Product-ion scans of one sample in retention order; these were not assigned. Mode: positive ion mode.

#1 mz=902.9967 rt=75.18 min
# mz | Intensity
590.7712 | 16
591.7946 | 7
603.6624 | 9
646.8647 | 9
647.8728 | 4
885.1373 | 54
886.1271 | 100

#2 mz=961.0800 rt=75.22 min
# mz | Intensity
605.7987 | 2
633.8185 | 4
687.8215 | 3
901.1808 | 9
902.9431 | 3
915.2993 | 3
925.9515 | 26
927.0208 | 5
943.0311 | 41
944.0509 | 100
944.8948 | 7

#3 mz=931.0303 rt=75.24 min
# mz | Intensity
618.8115 | 17
619.8710 | 9
646.8519 | 8
647.8407 | 4
913.2114 | 59
914.1764 | 100

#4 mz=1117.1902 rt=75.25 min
# mz | Intensity
101.9672 | 82
106.8976 | 100
131.0539 | 81
343.0328 | 90
680.0258 | 92
748.8054 | 97
751.7007 | 87
970.6552 | 80
993.8242 | 98
1042.8298 | 91
1049.1241 | 94

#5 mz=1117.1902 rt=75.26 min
# mz | Intensity
413.2756 | 12
480.2147 | 11
487.4925 | 14
529.7427 | 9
577.5092 | 11
611.5490 | 7
626.9281 | 8
679.7719 | 11
727.0255 | 11
782.8907 | 12
783.8004 | 26
809.5815 | 8
863.8804 | 17
864.8501 | 8
916.9633 | 8
933.0125 | 8
934.3127 | 8
947.9615 | 8
1001.2032 | 9
1033.0483 | 13
1041.5035 | 8
1047.5649 | 8
1052.0211 | 7
1059.3860 | 21
1061.2389 | 25
1064.2458 | 8
1073.6711 | 9
1079.5327 | 15
1081.4445 | 15
1083.2780 | 9
1085.4423 | 10
1089.4371 | 22
1090.5425 | 12
1096.5919 | 8
1099.3741 | 100
1100.1948 | 70

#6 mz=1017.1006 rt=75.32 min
# mz | Intensity
982.1553 | 4
999.1176 | 9
1000.2435 | 100

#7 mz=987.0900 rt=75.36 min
# mz | Intensity
659.6822 | 3
687.8058 | 3
927.0750 | 6
929.0936 | 2
952.2053 | 5
968.2010 | 8
969.2871 | 38
970.1560 | 100
970.8699 | 3

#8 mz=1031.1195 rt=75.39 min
# mz | Intensity
903.0338 | 2
970.5236 | 3
971.2241 | 3
971.9598 | 2
973.0862 | 4
996.1093 | 3
1001.0375 | 3
1013.1532 | 22
1014.2167 | 100

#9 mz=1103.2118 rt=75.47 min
# mz | Intensity
186.0859 | 92
193.0317 | 95
219.1311 | 84
239.9870 | 100
513.0715 | 81
524.8290 | 84
991.4908 | 99

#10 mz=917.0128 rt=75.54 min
# mz | Intensity
632.8968 | 2
854.4940 | 2
856.8635 | 4
857.8998 | 2
858.9670 | 3
871.2100 | 3
881.1366 | 3
882.0751 | 8
899.0983 | 41
900.1381 | 100
900.9102 | 2

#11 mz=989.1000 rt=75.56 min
# mz | Intensity
577.6641 | 3
633.8046 | 3
689.8202 | 4
717.9623 | 2
910.6010 | 4
926.2212 | 3
929.0743 | 6
930.9917 | 3
943.1012 | 3
954.1180 | 7
970.5399 | 9
971.2793 | 32
972.1770 | 100
987.2357 | 2

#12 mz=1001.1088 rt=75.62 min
# mz | Intensity
471.6855 | 4
505.2791 | 4
550.7346 | 5
563.7900 | 4
615.7175 | 4
658.7466 | 3
676.9121 | 3
727.6958 | 4
730.9547 | 7
787.1328 | 4
788.1013 | 6
789.0012 | 5
829.0492 | 5
847.1769 | 4
854.1566 | 3
879.2191 | 6
900.3755 | 9
903.1134 | 12
910.8745 | 6
919.9039 | 5
927.1816 | 7
930.3511 | 8
931.3864 | 3
940.4175 | 3
941.0995 | 11
942.2637 | 8
945.2147 | 4
957.4532 | 11
959.2067 | 7
965.2144 | 7
966.2634 | 19
971.4768 | 4
980.6835 | 4
983.1760 | 100
984.3228 | 84
985.0984 | 6

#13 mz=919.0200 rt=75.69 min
# mz | Intensity
184.0725 | 100
189.8133 | 6
212.1543 | 6
228.9048 | 5
263.2211 | 6
268.3005 | 7
348.0327 | 6
356.3837 | 6
456.1352 | 6
471.0054 | 6
500.7574 | 7
511.2802 | 6
590.5811 | 6
606.8994 | 8
736.5225 | 6
866.8129 | 6

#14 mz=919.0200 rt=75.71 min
# mz | Intensity
269.1888 | 3
350.2657 | 3
399.2069 | 3
598.6793 | 3
608.6803 | 3
634.4991 | 3
650.8401 | 3
664.0094 | 4
665.3913 | 4
667.7953 | 3
690.6090 | 3
702.7064 | 3
713.8435 | 3
760.8827 | 4
771.6818 | 3
786.8452 | 3
788.0392 | 3
828.0358 | 4
831.0886 | 5
833.7063 | 3
840.9590 | 5
859.1667 | 15
860.0685 | 9
860.8450 | 15
871.0784 | 5
873.0613 | 5
873.7958 | 4
874.8914 | 3
883.1787 | 6
883.9529 | 8
885.0789 | 3
886.8918 | 7
891.7487 | 3
899.9501 | 3
901.0552 | 69
902.1113 | 100

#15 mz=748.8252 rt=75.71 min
# mz | Intensity
184.0727 | 64
282.3150 | 4
300.3251 | 100
328.3559 | 4
338.3771 | 44
576.6385 | 2
618.6869 | 3
660.7374 | 5
748.8292 | 17

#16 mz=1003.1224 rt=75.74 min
# mz | Intensity
99.9986 | 14
123.1096 | 13
123.1125 | 13
142.0716 | 19
184.0727 | 100
194.0906 | 16
223.8636 | 17
246.2117 | 16
353.3138 | 16
677.5936 | 15
753.3841 | 17
821.5753 | 17
904.9703 | 22
927.1384 | 17
953.3895 | 15
976.9919 | 16
985.0100 | 23

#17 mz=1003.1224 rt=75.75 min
# mz | Intensity
227.0712 | 1
279.3075 | 1
307.3456 | 1
309.3007 | 1
392.6830 | 1
410.1747 | 1
435.4609 | 1
457.4474 | 1
485.5728 | 1
505.3460 | 1
634.9614 | 1
676.9301 | 1
739.6025 | 1
744.8651 | 1
833.7552 | 1
851.0253 | 1
866.8296 | 1
887.2549 | 1
889.0060 | 1
898.1729 | 1
904.0411 | 1
906.1013 | 1
915.6223 | 3
929.8788 | 2
939.9666 | 1
943.0405 | 3
943.8608 | 2
945.0643 | 1
957.1331 | 2
958.3722 | 1
967.5989 | 4
968.4911 | 3
974.1658 | 2
985.1638 | 24
986.1692 | 18
1003.1293 | 100

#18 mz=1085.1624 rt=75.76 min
# mz | Intensity
106.8868 | 62
123.1161 | 100
145.9498 | 58
162.8827 | 80
169.0946 | 71
231.8898 | 73
329.3882 | 62
349.4171 | 62
724.2658 | 62
756.2407 | 72
833.9803 | 66

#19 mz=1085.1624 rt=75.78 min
# mz | Intensity
538.7939 | 3
832.7771 | 6
1011.3632 | 12
1012.1143 | 2
1025.2169 | 4
1026.1985 | 2
1027.2040 | 4
1032.3027 | 11
1050.2283 | 100
1051.1938 | 4
1053.8470 | 2
1067.2563 | 44
1068.3496 | 47
1075.9414 | 3

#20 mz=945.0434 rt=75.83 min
# mz | Intensity
885.2537 | 3
885.9008 | 3
926.2010 | 5
927.1495 | 23
928.1584 | 100

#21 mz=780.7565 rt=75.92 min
# mz | Intensity
95.0855 | 4
100.9774 | 3
107.0843 | 5
133.0862 | 5
146.9812 | 10
153.8828 | 4
184.0724 | 100
246.2692 | 4
286.3378 | 5
389.3036 | 20
448.7074 | 4
554.6692 | 4
575.5005 | 5
597.4875 | 8
619.6088 | 4
656.6337 | 6

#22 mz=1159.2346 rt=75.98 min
# mz | Intensity
533.4956 | 9
599.6829 | 8
633.7029 | 9
745.5294 | 12
772.9398 | 10
779.6959 | 9
794.5940 | 9
835.6943 | 9
841.1075 | 15
851.8599 | 14
855.1011 | 14
879.1844 | 10
903.8049 | 9
906.7258 | 21
935.9012 | 10
991.3561 | 18
998.0198 | 21
1011.8628 | 9
1045.7692 | 11
1061.5721 | 16
1065.1437 | 10
1071.3044 | 11
1074.1489 | 31
1074.8065 | 14
1075.6451 | 11
1088.3359 | 14
1094.2096 | 16
1097.1676 | 9
1098.8342 | 12
1101.3192 | 21
1103.2827 | 25
1113.0531 | 24
1118.4318 | 8
1141.3607 | 100
1142.3445 | 26
1157.2239 | 11

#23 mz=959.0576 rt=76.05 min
# mz | Intensity
646.9637 | 26
647.9257 | 15
940.3015 | 6
941.2731 | 56
942.2974 | 100

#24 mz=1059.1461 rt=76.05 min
# mz | Intensity
96.8773 | 66
106.9024 | 100
124.1601 | 63
126.8431 | 57
201.1274 | 98
308.0392 | 69
446.5157 | 63
551.4923 | 60

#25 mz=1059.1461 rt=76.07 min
# mz | Intensity
1024.3645 | 3
1041.2522 | 8
1042.2810 | 100
1042.9806 | 2

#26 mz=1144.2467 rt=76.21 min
# mz | Intensity
115.0659 | 80
116.9453 | 76
151.9726 | 78
250.9458 | 71
256.9030 | 71
324.8482 | 100
337.8058 | 83
360.9174 | 86
384.2509 | 82
411.0623 | 87
512.1519 | 84
565.9407 | 74
597.3663 | 81
699.9870 | 100
727.8048 | 86
760.6630 | 87
785.3985 | 70
1085.0144 | 78

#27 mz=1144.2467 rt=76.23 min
# mz | Intensity
312.1477 | 6
374.3579 | 9
480.4564 | 5
613.7277 | 7
636.6833 | 9
724.9065 | 11
747.0139 | 10
779.6843 | 12
808.0085 | 11
820.0487 | 9
839.9368 | 8
843.8634 | 6
849.1277 | 5
860.9490 | 6
878.9919 | 8
892.8885 | 25
907.1884 | 5
913.0477 | 7
931.1042 | 12
944.9413 | 13
949.2145 | 7
960.0796 | 7
1013.0601 | 6
1013.9474 | 7
1046.9167 | 8
1059.4657 | 13
1073.0486 | 8
1081.4565 | 9
1085.2164 | 29
1089.2262 | 15
1092.8378 | 15
1101.4263 | 5
1106.2814 | 6
1107.5641 | 11
1126.8854 | 23
1127.6733 | 100

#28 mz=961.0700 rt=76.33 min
# mz | Intensity
604.9244 | 3
605.7146 | 3
647.9760 | 4
648.9294 | 6
659.6966 | 3
886.9510 | 3
898.0619 | 2
900.9412 | 6
925.9850 | 31
927.0583 | 3
942.4192 | 18
943.3608 | 35
944.1251 | 100
945.0112 | 10

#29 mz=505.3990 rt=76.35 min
# mz | Intensity
151.1241 | 4
179.1880 | 6
209.1663 | 4
236.2498 | 3
281.1149 | 7
283.1137 | 6
299.1943 | 4
331.3995 | 4
343.3422 | 3
357.4291 | 4
385.4421 | 4
393.4268 | 4
395.4099 | 3
401.2297 | 5
407.4802 | 6
411.3218 | 5
415.1474 | 5
417.2415 | 16
427.3005 | 6
428.3777 | 3
429.3896 | 4
441.3686 | 4
445.3133 | 14
447.3983 | 14
449.1473 | 5
451.4631 | 4
459.4278 | 4
461.4901 | 6
462.2811 | 3
469.5609 | 13
470.3562 | 6
473.4753 | 2
487.4926 | 100
488.3619 | 24
490.3752 | 4
497.1087 | 29

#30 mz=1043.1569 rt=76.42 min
# mz | Intensity
381.2841 | 4
488.5934 | 4
508.4314 | 4
576.6224 | 3
618.6378 | 3
628.6997 | 5
644.8033 | 3
687.8807 | 5
696.5269 | 3
782.8395 | 4
785.3947 | 4
790.7261 | 4
816.1453 | 5
844.9658 | 4
868.2133 | 7
882.9181 | 5
901.6366 | 3
923.9683 | 3
930.1986 | 12
945.1666 | 4
954.6278 | 4
957.8517 | 3
981.2605 | 8
982.9454 | 7
984.0760 | 8
985.3035 | 6
986.0479 | 4
997.2140 | 5
1001.3673 | 7
1007.2705 | 14
1008.2863 | 15
1011.4128 | 14
1013.3384 | 5
1014.3981 | 4
1025.1533 | 100
1026.2855 | 90

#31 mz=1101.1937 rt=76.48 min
# mz | Intensity
1066.1116 | 3
1083.1895 | 6
1084.3573 | 100

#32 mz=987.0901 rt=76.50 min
# mz | Intensity
687.6862 | 2
926.7603 | 2
927.8260 | 2
952.0724 | 3
969.0452 | 25
970.1470 | 100
970.8236 | 4

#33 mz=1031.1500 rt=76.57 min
# mz | Intensity
524.5245 | 4
544.4504 | 2
629.1011 | 3
643.7690 | 3
657.9733 | 4
662.8179 | 3
686.3115 | 3
697.5823 | 2
698.5604 | 4
733.0691 | 3
741.3872 | 4
785.0187 | 3
825.0944 | 4
842.7866 | 4
849.6226 | 3
867.0563 | 4
881.0774 | 3
905.2227 | 3
922.8302 | 3
927.3541 | 4
930.9808 | 4
934.0686 | 4
943.0018 | 5
946.0342 | 4
947.9015 | 4
955.0089 | 4
970.9331 | 7
972.1847 | 5
973.1719 | 4
986.8197 | 4
987.6313 | 2
989.3906 | 3
995.5564 | 6
999.6038 | 4
1013.1659 | 67
1014.1796 | 100

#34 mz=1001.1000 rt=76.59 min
# mz | Intensity
239.1335 | 7
489.3493 | 7
529.6093 | 4
545.6423 | 8
672.4470 | 4
692.6783 | 4
702.6969 | 4
729.6256 | 4
763.3016 | 4
813.7108 | 4
829.0269 | 7
854.5126 | 7
859.9664 | 4
870.2050 | 5
898.0317 | 4
904.0491 | 4
908.4561 | 4
913.1244 | 4
922.9736 | 8
928.6091 | 9
939.2025 | 8
940.7411 | 26
941.7028 | 13
942.6833 | 5
943.7329 | 6
957.5089 | 9
965.3574 | 6
966.2938 | 14
967.3009 | 15
969.2933 | 4
973.8669 | 4
977.6489 | 4
983.0759 | 100
984.1813 | 66
985.8964 | 4
992.6206 | 7

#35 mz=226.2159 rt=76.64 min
# mz | Intensity
99.1389 | 4
123.1310 | 4
140.1854 | 2
141.1587 | 26
150.1451 | 25
152.1737 | 2
155.1999 | 3
166.0971 | 43
167.1559 | 100
168.0927 | 7
169.2103 | 5
184.1903 | 8
184.9749 | 2
192.1696 | 2
197.0710 | 2
208.1560 | 37
209.2185 | 19
226.2167 | 25

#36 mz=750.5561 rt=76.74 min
# mz | Intensity
184.0694 | 10
326.3820 | 4
359.3571 | 8
361.3605 | 18
364.2684 | 93
365.3587 | 13
385.3738 | 8
386.4713 | 4
387.3871 | 48
390.3945 | 64
391.1730 | 4
392.3336 | 40
493.9261 | 4
510.3649 | 4
548.4731 | 6
562.5618 | 4
599.5661 | 3
602.8241 | 3
609.7428 | 12
626.7150 | 14
632.7688 | 3
663.5253 | 4
664.9833 | 5
674.8097 | 6
676.6755 | 6
690.6631 | 19
692.7482 | 16
703.4147 | 5
706.5485 | 5
707.7456 | 4
714.6865 | 4
715.8075 | 6
732.0177 | 24
732.7196 | 100
733.6456 | 36
734.6545 | 3

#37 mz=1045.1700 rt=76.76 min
# mz | Intensity
408.7746 | 9
433.1239 | 8
435.4952 | 10
606.9703 | 9
641.6260 | 10
686.8137 | 10
689.6594 | 8
705.7908 | 11
719.9470 | 9
746.2185 | 11
792.6929 | 21
834.9739 | 13
876.3784 | 14
896.5647 | 16
907.1359 | 11
910.1273 | 8
930.3301 | 9
934.1570 | 16
947.5234 | 13
948.3092 | 11
957.1423 | 12
961.0159 | 8
969.8492 | 32
971.4918 | 19
985.1150 | 39
986.1821 | 29
987.1638 | 12
991.7411 | 19
995.8373 | 12
1000.8022 | 10
1001.8707 | 8
1010.2051 | 33
1013.0500 | 8
1017.8674 | 15
1027.0649 | 99
1028.1936 | 100

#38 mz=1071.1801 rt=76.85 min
# mz | Intensity
209.0570 | 4
239.0728 | 5
263.2672 | 5
323.1185 | 7
408.7819 | 5
465.5005 | 4
641.5452 | 5
699.0517 | 4
716.1353 | 9
814.7937 | 7
852.8132 | 4
888.6423 | 8
904.1904 | 5
911.8514 | 5
921.0323 | 4
921.6729 | 4
925.3469 | 5
927.3927 | 7
940.0923 | 7
984.1146 | 5
987.2977 | 17
996.8876 | 8
1010.9910 | 19
1011.8239 | 9
1013.2538 | 8
1014.2756 | 12
1015.3535 | 6
1023.6587 | 5
1029.4036 | 6
1035.2406 | 21
1036.3776 | 12
1041.5996 | 5
1052.4397 | 12
1053.3143 | 68
1054.3268 | 100
1055.2474 | 7

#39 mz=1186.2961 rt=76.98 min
# mz | Intensity
333.3499 | 5
556.4320 | 9
599.4287 | 7
639.6804 | 5
643.6866 | 11
666.9128 | 10
730.8381 | 6
805.8608 | 8
852.9800 | 6
872.8633 | 11
920.2782 | 7
921.1433 | 6
931.0323 | 8
965.8729 | 5
987.0295 | 5
1003.8685 | 11
1031.7202 | 12
1075.2228 | 5
1087.7626 | 5
1090.3472 | 8
1102.1588 | 24
1117.3776 | 12
1127.9495 | 13
1129.2430 | 12
1129.9060 | 8
1132.2500 | 12
1134.4623 | 11
1143.5089 | 12
1146.2933 | 7
1148.4683 | 9
1151.4520 | 5
1152.3893 | 6
1158.2140 | 13
1169.5502 | 100
1170.3929 | 22
1171.3657 | 6

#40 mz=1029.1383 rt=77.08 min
# mz | Intensity
239.2526 | 2
251.3118 | 2
392.9261 | 2
577.4546 | 3
702.6855 | 2
740.4465 | 2
774.6448 | 3
806.3733 | 2
815.3710 | 2
832.2866 | 2
837.1746 | 3
842.9973 | 4
915.9437 | 3
935.3500 | 4
937.9263 | 3
944.9785 | 2
949.3104 | 4
955.2365 | 3
955.9563 | 3
968.4906 | 7
969.2365 | 6
971.8121 | 2
983.2875 | 2
984.8430 | 6
993.1189 | 2
994.3344 | 6
995.7988 | 3
996.8937 | 3
999.1311 | 8
1011.0858 | 47
1012.2183 | 100

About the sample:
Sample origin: Homo sapiens
MS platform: LTQ Orbitrap Velos
Material: primary lung fibroblasts
Time: 48 h
Method: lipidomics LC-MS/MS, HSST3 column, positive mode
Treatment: mock infection (control)
Data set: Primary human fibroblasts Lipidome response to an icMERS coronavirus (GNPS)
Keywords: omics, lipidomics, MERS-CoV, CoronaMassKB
